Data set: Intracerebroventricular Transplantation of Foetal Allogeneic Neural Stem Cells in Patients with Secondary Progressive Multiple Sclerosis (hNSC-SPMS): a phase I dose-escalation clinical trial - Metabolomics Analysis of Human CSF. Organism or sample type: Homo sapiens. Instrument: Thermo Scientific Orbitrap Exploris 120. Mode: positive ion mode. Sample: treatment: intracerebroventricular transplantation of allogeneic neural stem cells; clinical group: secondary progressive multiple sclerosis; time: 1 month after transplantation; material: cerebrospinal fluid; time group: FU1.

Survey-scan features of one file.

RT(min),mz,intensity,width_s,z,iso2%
0.63,660.8722,1.4e5,1,-,-
0.63,170.9576,9.2e4,1,-,-
0.63,952.8192,6.5e5,2,1,24
0.63,850.8377,3.1e5,2,2,-
0.63,756.8448,2.6e5,1,-,-
0.63,824.8322,2.6e5,1,1,-
0.63,624.3803,2.2e5,1,-,-
0.63,606.8651,2.1e5,2,-,-
0.63,742.8397,2.0e5,2,-,-
0.63,681.3706,1.9e5,1,-,-
0.63,817.3454,1.8e5,2,-,-
0.63,688.8575,1.7e5,1,-,-
0.63,674.8521,1.7e5,2,-,-
0.63,858.8265,1.5e5,1,-,-
0.63,810.8269,1.3e5,2,-,-
0.63,289.9255,1.1e5,1,-,-
0.63,953.3205,1.0e5,1,-,-
0.63,636.1482,1.0e5,2,-,-
0.63,960.8071,9.8e4,1,-,-
0.63,791.3397,7.2e4,1,-,-
0.64,623.8792,8.2e5,2,-,-
0.64,929.8227,7.0e5,1,1,16
0.64,760.3551,5.7e5,1,-,-
0.64,411.0937,3.6e5,4,-,-
0.64,722.8515,2.7e5,1,-,-
0.64,589.8853,2.5e5,1,-,-
0.64,790.8390,2.2e5,1,-,-
0.64,178.0587,2.0e5,4,-,-
0.64,926.8144,2.0e5,1,-,-
0.64,146.1652,1.8e5,2,-,-
0.64,892.8203,1.8e5,2,-,-
0.64,734.3493,1.7e5,1,-,-
0.64,166.0475,1.7e5,3,-,-
0.64,885.3330,1.6e5,1,-,-
0.64,259.0642,1.6e5,1,-,-
0.64,666.9890,1.4e5,1,-,-
0.64,319.2244,1.4e5,1,-,-
0.64,170.0924,1.1e5,2,-,-
0.64,325.2351,9.8e4,2,-,-
0.64,122.0578,9.3e4,2,-,-
